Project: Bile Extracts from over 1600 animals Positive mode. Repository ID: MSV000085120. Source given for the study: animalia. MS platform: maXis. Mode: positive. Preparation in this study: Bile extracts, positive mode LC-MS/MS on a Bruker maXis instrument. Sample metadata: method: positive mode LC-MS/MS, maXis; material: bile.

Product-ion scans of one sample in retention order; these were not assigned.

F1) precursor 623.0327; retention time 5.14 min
# peak_mz  RA
269.9386  5
289.9392  9
290.9271  4
291.9391  4
311.9469  5
329.9557  5
331.9525  14
351.9598  10
352.9482  4
353.9523  5
373.9673  5
393.9674  25
395.9657  4
413.9760  17
415.9730  14
416.9596  4
455.9852  17
457.9751  5
475.9894  21
477.9863  44
478.9880  5
494.0079  4
540.0037  96
541.0068  10
558.0173  37
623.0297  100

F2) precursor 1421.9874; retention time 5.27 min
# peak_mz  RA
432.3216  5
484.3333  7
484.3683  22
485.3586  10
487.3011  8
488.2924  10
489.1702  5
489.3186  100
490.3174  25
491.3209  12
954.6311  7
955.5228  6
955.6573  18
956.6782  12

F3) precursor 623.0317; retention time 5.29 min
# peak_mz  RA
184.0748  5
247.9374  4
287.9480  5
289.9440  8
331.9547  15
351.9570  8
353.9545  4
373.9655  4
393.9672  17
413.9737  14
415.9719  15
455.9887  19
457.9792  4
475.9936  17
477.9865  38
478.9837  7
540.0068  100
541.0055  15
558.0137  32
623.0318  88

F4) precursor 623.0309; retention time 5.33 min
# peak_mz  RA
125.9946  4
245.9401  4
269.9362  6
289.9428  7
291.9364  4
331.9500  9
333.9493  5
351.9506  6
353.9542  4
373.9627  5
393.9676  16
395.9684  6
413.9798  12
415.9713  14
455.9826  18
457.9782  6
475.9933  21
477.9875  39
478.9830  5
540.0062  97
541.0062  10
558.0184  35
623.0306  100

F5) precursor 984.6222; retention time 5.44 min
# peak_mz  RA
104.1102  9
184.0745  23
450.2985  5
463.2877  8
468.3051  100
469.3096  24
470.3118  5
481.2964  5

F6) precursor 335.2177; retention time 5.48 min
# peak_mz  RA
104.1088  5
107.0902  7
130.0739  8
133.1039  12
142.0596  5
143.0688  6
161.1403  5
169.1011  5
171.1205  9
178.1345  6
179.0941  5
185.0932  11
186.1372  5
191.1453  5
195.1024  8
197.1029  5
199.0366  5
200.1150  6
202.0931  5
206.1652  7
217.0821  5
247.0909  10
251.1315  6
254.2089  6
277.2244  6
335.2168  100

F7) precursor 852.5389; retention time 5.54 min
# peak_mz  RA
104.1102  35
146.9843  6
184.0744  6
457.2282  14
459.3409  6
481.2313  100
482.2352  20
516.3026  17
517.3085  5
540.3037  97
541.3079  29
542.3145  5

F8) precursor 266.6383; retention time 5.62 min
# peak_mz  RA
104.1096  32
105.1122  4
112.9969  7
125.0033  10
131.0016  6
149.0135  20
150.0279  4
154.9430  5
163.0204  10
172.9526  5
181.0326  4
184.0131  5
184.0741  100
185.0790  7
190.9664  22
198.9688  17
210.9701  8
216.9125  5
216.9764  33
228.9781  16
230.9773  4
236.9746  4
240.1008  9
244.0228  6
246.9920  7
258.0413  10

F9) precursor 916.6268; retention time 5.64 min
# peak_mz  RA
104.1098  15
184.0741  40
476.3083  7
494.3207  100
495.3248  27
496.3271  5

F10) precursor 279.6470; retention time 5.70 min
# peak_mz  RA
95.0906  5
104.1100  22
107.0867  5
112.9891  5
125.0020  34
136.9332  5
149.0142  12
162.9468  8
166.0618  4
167.0251  10
172.9515  7
180.9911  5
181.0270  25
184.0409  5
184.0759  100
185.0667  5
190.9653  17
192.9631  5
216.9795  27
224.1067  7
228.9792  12
240.0995  70
241.1075  9
246.9886  4
254.9935  4
258.0394  7
276.0547  4
277.2040  5

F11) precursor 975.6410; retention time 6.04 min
# peak_mz  RA
104.1088  25
184.0741  51
478.3267  6
482.3567  27
483.3616  5
485.2609  4
496.3383  100
497.3427  27
498.3429  6
522.3515  29
523.3500  9
544.3349  11

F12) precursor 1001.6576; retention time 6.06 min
# peak_mz  RA
104.1097  14
184.0737  26
482.3581  24
483.3595  5
504.3426  5
522.3524  100
523.3564  29
524.3595  5

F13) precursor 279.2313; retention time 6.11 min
# peak_mz  RA
95.0898  22
104.1094  47
107.0898  6
109.1044  17
112.9959  8
118.9206  6
124.9849  6
125.0035  18
131.0054  6
131.0878  15
136.9345  10
145.1078  8
149.0141  17
154.9445  5
162.9453  8
167.0072  6
167.0278  12
172.9513  11
173.1330  7
184.0728  100
190.9650  30
192.9595  6
198.9704  10
210.9665  7
216.9788  52
228.9791  28
246.9895  6
258.0394  7

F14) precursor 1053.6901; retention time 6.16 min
# peak_mz  RA
104.1098  40
105.1136  6
184.0742  10
473.2603  20
474.2598  7
485.2621  30
486.2632  8
510.3517  9
522.3563  14
523.3578  4
530.3585  5
532.3358  73
533.3363  18
544.3360  100
545.3419  28
546.3407  7
1053.6957  8

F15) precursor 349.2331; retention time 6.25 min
# peak_mz  RA
124.1267  3
144.0779  3
153.0871  3
163.1122  3
171.1231  3
175.0754  3
186.9314  3
209.1133  5
212.0106  3
216.9606  4
288.1914  3
305.2887  4
347.3119  4
349.2342  100

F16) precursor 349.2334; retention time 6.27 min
# peak_mz  RA
117.0770  6
131.0760  9
133.0969  5
143.0407  6
149.0131  5
156.0654  5
159.1122  7
184.0759  9
210.1227  10
246.2043  6
266.2847  6
281.1029  7
304.3080  8
347.1694  6
349.2339  100

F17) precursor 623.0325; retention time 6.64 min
# peak_mz  RA
184.0717  6
204.9751  5
269.9417  4
285.9520  5
287.9465  5
289.9401  7
290.9235  6
291.9370  6
331.9481  12
333.9474  5
351.9553  9
373.9642  5
393.9717  27
395.9643  6
413.9728  14
415.9702  18
455.9878  16
457.9853  7
475.9945  21
477.9893  44
478.9867  7
539.8943  7
540.0056  100
541.0051  11
558.0145  34
559.0320  5
623.0331  95

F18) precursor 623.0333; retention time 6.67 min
# peak_mz  RA
125.9949  5
184.0757  12
245.9389  5
269.9378  6
289.9467  6
290.9264  6
291.9391  6
329.9567  5
331.9516  13
333.9453  6
351.9596  11
353.9543  7
371.9681  5
373.9613  9
393.9645  25
395.9630  5
413.9715  15
415.9781  16
455.9808  17
457.9861  9
475.9941  23
477.9902  41
478.9926  5
540.0071  98
541.0081  12
558.0172  34
559.0200  6
623.0316  100

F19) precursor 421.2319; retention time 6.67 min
# peak_mz  RA
125.0048  5
146.9853  21
184.0730  100
185.0782  5
221.0480  12
222.0582  4
277.2138  5
321.1051  6
321.1465  30
388.3339  6
421.2310  25

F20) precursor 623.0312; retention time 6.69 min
# peak_mz  RA
184.0743  7
289.9398  6
291.9341  4
331.9527  13
351.9569  7
393.9653  17
413.9774  14
415.9714  14
455.9865  16
457.9810  5
475.9918  22
477.9891  35
478.9764  4
540.0045  100
541.0065  9
558.0134  24
559.0236  4
623.0317  78

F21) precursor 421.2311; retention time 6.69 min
# peak_mz  RA
124.9956  5
146.9849  13
184.0731  100
185.0847  8
203.0342  5
221.0543  12
245.1530  5
321.1428  27
388.3240  7
421.2315  30

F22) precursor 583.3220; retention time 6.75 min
# peak_mz  RA
98.9909  15
126.0567  8
140.0692  7
144.0686  24
155.0115  100
167.9857  9
174.0780  7
176.0619  6
184.0434  13
184.0697  36
185.0929  7
267.2528  8
299.0458  6
317.0612  10
330.9358  6
341.2809  11
381.3299  7
387.2679  6
395.2130  6
459.2437  16
465.1819  7
465.2335  12
495.2523  7
503.3548  6
537.9402  6
558.0187  9
566.3662  7
580.4547  6

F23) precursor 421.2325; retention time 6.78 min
# peak_mz  RA
96.0922  4
125.0027  16
146.9844  26
153.0491  11
155.0120  5
179.1427  5
184.0748  100
185.0757  4
203.0454  10
211.1518  5
221.0596  15
222.0543  4
246.9883  4
247.0754  6
254.1998  5
318.2349  5
321.1436  31
339.2212  6
351.1768  4
362.2830  5
364.3174  4
366.3466  4
388.3310  7
402.3277  4
418.3404  7
421.2276  32

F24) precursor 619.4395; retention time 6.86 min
# peak_mz  RA
165.0921  7
184.0767  8
287.9468  3
289.9429  5
290.9347  2
291.9194  2
329.9543  2
331.9620  4
333.2352  4
351.9578  3
352.9398  2
353.9539  2
354.9160  2
373.9625  3
393.9684  11
411.9823  2
413.9752  8
415.9730  7
455.9890  9
457.9810  3
475.9926  15
477.9911  19
540.0037  44
541.0074  5
557.9506  3
558.0138  15
559.0159  3
619.4383  100

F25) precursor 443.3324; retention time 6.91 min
# peak_mz  RA
125.0002  1
171.1200  1
183.1154  1
184.0740  10
185.0739  1
261.1371  1
367.2632  1
425.3033  1
443.3322  100

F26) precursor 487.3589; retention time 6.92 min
# peak_mz  RA
104.1094  1
114.0697  1
121.1048  1
123.0851  1
124.9965  1
135.0086  1
137.0476  3
146.0706  1
165.1046  1
171.1090  1
175.0450  1
184.0777  13
185.0806  1
211.0937  1
249.2234  1
258.1265  1
303.1761  1
341.1945  1
358.3176  1
388.2898  1
388.3276  1
417.2521  1
418.9994  1
471.3123  1
472.3173  1
484.3134  1
485.2726  1
487.3589  100

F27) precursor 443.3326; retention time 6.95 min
# peak_mz  RA
124.9987  2
147.1185  2
165.0618  3
177.1142  2
184.0732  41
185.0814  2
244.1797  2
261.1284  3
443.3326  100

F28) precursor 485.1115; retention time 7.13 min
# peak_mz  RA
104.1124  6
107.0801  5
153.0454  10
177.1272  6
184.0752  100
223.0654  5
225.0357  7
225.0629  8
243.0379  5
263.0474  39
275.1986  6
281.0622  5
301.0485  9
310.3088  10
319.0353  5
319.1076  89
320.1056  12
341.2746  7
341.3083  5
342.3152  7
375.1211  11
375.1730  68
376.1859  10
431.2245  7
445.2487  24
446.2565  6
482.3501  5
485.1120  84

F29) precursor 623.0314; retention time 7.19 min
# peak_mz  RA
184.0743  9
287.9483  5
289.9448  6
290.9256  5
291.9369  7
311.9428  5
331.9501  13
333.9365  4
351.9591  10
352.9344  4
353.9521  5
367.1848  4
391.9762  4
393.9736  18
413.9755  14
415.9718  14
416.9500  5
455.9853  26
457.9864  8
475.9890  27
477.9885  40
478.9889  9
540.0065  100
541.0051  14
558.0224  30
559.0222  9
621.0506  6
623.0311  95

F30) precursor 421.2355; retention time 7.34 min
# peak_mz  RA
95.0879  8
98.9898  17
99.0870  5
146.9355  5
146.9845  63
155.0122  65
166.0630  6
184.0828  20
203.0442  23
221.0532  46
222.0563  10
223.0714  5
228.9740  6
248.1610  5
253.0680  13
275.2015  5
321.0826  6
321.1413  100
322.1464  20
339.1826  5
419.2524  9
